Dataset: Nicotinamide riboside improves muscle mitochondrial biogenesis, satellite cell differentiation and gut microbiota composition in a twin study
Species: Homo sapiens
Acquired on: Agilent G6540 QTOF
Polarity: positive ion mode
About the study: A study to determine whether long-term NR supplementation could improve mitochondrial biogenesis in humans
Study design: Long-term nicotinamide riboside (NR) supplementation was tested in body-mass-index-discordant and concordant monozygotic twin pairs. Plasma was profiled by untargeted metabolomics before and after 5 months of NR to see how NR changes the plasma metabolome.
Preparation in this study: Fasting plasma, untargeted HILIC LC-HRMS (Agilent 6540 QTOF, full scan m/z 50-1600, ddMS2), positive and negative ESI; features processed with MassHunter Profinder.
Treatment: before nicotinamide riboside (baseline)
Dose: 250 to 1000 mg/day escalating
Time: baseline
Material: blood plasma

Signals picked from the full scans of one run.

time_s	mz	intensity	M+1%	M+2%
241	385.349	5.7e2	-	-
241	181.133	4.4e2	-	-
242	288.290	2.0e3	-	-
242	425.367	9.0e2	-	-
242	351.329	5.8e2	-	-
242	498.402	5.1e2	-	-
242	150.127	4.1e2	-	-
242	98.919	3.8e2	-	-
243	143.117	1.3e3	-	-
243	80.947	5.2e2	-	-
243	452.358	3.9e2	-	-
243	229.196	5.8e2	-	-
243	702.536	5.7e2	-	-
244	157.170	5.3e2	-	-
244	273.123	9.7e2	-	-
244	257.146	8.9e2	-	-
244	336.312	8.3e2	-	-
244	118.432	5.7e2	-	-
244	177.138	4.2e2	-	-
245	439.382	1.2e3	-	-
245	381.341	6.7e2	-	-
245	157.134	5.3e2	-	-
245	174.127	5.0e2	-	-
246	192.139	1.9e3	-	-
246	659.513	4.5e2	-	-
246	283.175	4.1e2	-	-
246	223.216	4.1e2	-	-
246	540.446	2.1e3	-	-
246	422.344	4.4e2	-	-
246	156.112	3.8e2	-	-
247	226.179	5.0e2	-	-
247	289.292	5.0e2	-	-
247	702.532	4.8e2	-	-
247	252.207	4.3e2	-	-
247	257.225	4.1e2	-	-
247	737.212	3.8e2	-	-
248	679.512	1.0e3	47	-
248	251.185	6.7e2	-	-
248	169.130	4.7e2	-	-
248	382.379	4.3e2	-	-
249	196.147	4.4e2	-	-
249	222.113	3.8e2	-	-
249	152.070	1.1e3	-	-
249	226.159	9.7e2	-	-
249	257.221	5.7e2	-	-
249	213.193	4.8e2	-	-
249	225.158	4.8e2	-	-
249	708.497	4.6e2	-	-
249	319.282	4.2e2	-	-
249	272.234	3.9e2	-	-
250	146.092	2.0e3	-	-
250	168.123	9.7e2	-	-
250	311.314	9.3e2	-	-
250	285.300	5.8e2	-	-
250	688.514	4.7e2	-	-
250	710.206	3.9e2	-	-
251	114.065	6.2e2	-	-
251	229.197	6.0e2	-	-
251	199.182	5.9e2	-	-
251	188.127	5.6e2	-	-
251	145.985	5.1e2	-	-
251	372.274	4.3e2	-	-
251	309.298	4.3e2	-	-
251	665.460	3.8e2	-	-
252	125.107	2.2e3	-	-
252	175.071	1.2e3	-	-
252	724.504	6.4e2	-	-
252	409.374	5.8e2	-	-
252	133.076	4.3e2	-	-
252	513.420	9.0e2	-	-
252	89.060	5.1e2	-	-
252	280.239	4.6e2	-	-
252	210.162	4.3e2	-	-
253	537.535	1.3e3	-	-
253	129.102	9.9e2	-	-
253	175.141	4.3e2	-	-
253	358.091	4.2e2	-	-
253	659.509	3.9e2	-	-
253	146.119	3.8e2	-	-
254	174.123	7.3e2	-	-
254	156.114	6.7e2	-	-
254	408.177	6.3e2	-	-
254	171.150	4.1e2	-	-
254	224.128	8.8e2	-	-
254	210.050	7.5e2	-	-
254	153.102	5.2e2	-	-
254	198.159	5.0e2	-	-
254	150.112	4.1e2	-	-
254	529.219	4.0e2	-	-
255	149.060	1.8e3	-	-
255	258.109	1.6e3	-	-
255	103.054	1.2e3	-	-
255	312.155	1.1e3	-	-
255	828.532	9.4e2	47	-
255	496.341	8.3e2	-	-
255	246.110	6.8e2	-	-
255	214.182	5.1e2	-	-
255	386.126	4.3e2	-	-
255	458.184	4.0e2	-	-
255	131.049	2.0e3	-	-
255	126.066	6.7e2	-	-
255	131.163	4.3e2	-	-
255	196.127	4.1e2	-	-
256	81.988	4.3e2	-	-
256	211.142	3.8e2	-	-
257	210.161	7.7e2	-	-
257	199.130	6.7e2	-	-
257	195.148	5.8e2	-	-
257	262.253	5.5e2	-	-
257	213.196	4.6e2	-	-
257	107.069	4.0e2	-	-
257	114.055	1.6e3	-	-
257	497.424	7.8e2	-	-
257	155.117	4.8e2	-	-
257	369.345	4.1e2	-	-
258	384.346	1.3e3	-	-
258	196.144	6.7e2	-	-
258	336.317	7.7e2	-	-
258	285.297	5.3e2	-	-
258	243.206	5.2e2	-	-
258	257.221	4.7e2	-	-
258	266.105	4.7e2	-	-
258	364.142	4.7e2	-	-
259	223.154	8.0e2	-	-
259	243.134	6.2e2	-	-
259	154.085	6.0e2	-	-
259	374.226	6.0e2	-	-
259	495.236	5.4e2	-	-
260	337.144	1.9e3	22	-
260	172.099	1.1e3	-	-
260	239.149	8.8e2	-	-
260	170.128	6.3e2	-	-
260	346.131	5.1e2	-	-
260	222.113	8.3e2	-	-
260	237.171	6.9e2	-	-
260	795.551	6.5e2	-	-
260	162.123	5.5e2	-	-
261	196.022	1.0e3	-	-
261	428.337	9.8e2	-	-
261	208.133	5.6e2	-	-
261	59.060	5.6e2	-	-
261	598.253	5.2e2	-	-
261	672.523	4.5e2	-	-
261	457.165	4.3e2	-	-
261	181.168	4.2e2	-	-
261	424.198	4.0e2	-	-
262	117.058	1.9e3	-	-
262	115.055	1.7e3	-	-
262	170.060	1.6e3	-	-
262	265.036	1.3e3	-	-
262	202.119	1.1e3	-	-
262	157.075	1.0e3	-	-
262	475.131	7.7e2	-	-
262	432.120	7.1e2	-	-
262	447.136	6.5e2	-	-
262	402.098	4.5e2	-	-
262	346.069	4.2e2	-	-
262	688.515	4.0e2	-	-
262	142.065	1.6e3	-	-
262	375.099	1.3e3	34	-
262	218.092	1.0e3	-	-
262	247.048	8.7e2	-	-
262	541.231	8.7e2	-	-
262	702.163	8.1e2	-	-
262	242.222	7.4e2	-	-
262	276.196	7.2e2	-	-
262	237.167	6.8e2	-	-
262	289.294	6.6e2	-	-
262	867.542	6.4e2	81	-
262	446.134	6.1e2	-	-
262	300.201	5.2e2	-	-
262	476.190	4.7e2	-	-
262	667.192	4.3e2	-	-
262	362.158	4.3e2	-	-
263	249.136	1.0e3	-	-
263	684.197	9.7e2	-	-
263	502.090	9.7e2	-	-
263	408.182	8.8e2	-	-
263	168.122	8.7e2	-	-
263	359.124	8.5e2	-	-
263	136.075	8.1e2	-	-
263	568.236	5.7e2	-	-
263	160.075	5.3e2	-	-
263	213.198	5.2e2	-	-
263	224.176	4.6e2	-	-
263	111.055	4.4e2	-	-
263	536.030	3.8e2	-	-
263	473.133	3.8e2	-	-
263	115.087	1.6e3	-	-
263	319.981	7.0e2	-	-
263	295.212	5.3e2	-	-
264	156.114	6.6e2	-	-
264	171.149	6.4e2	-	-
264	381.340	6.1e2	-	-
265	153.101	4.5e2	-	-
265	237.231	6.2e2	-	-
265	363.308	5.9e2	-	-
265	285.299	5.7e2	-	-
265	199.127	5.7e2	-	-
265	391.342	5.4e2	-	-
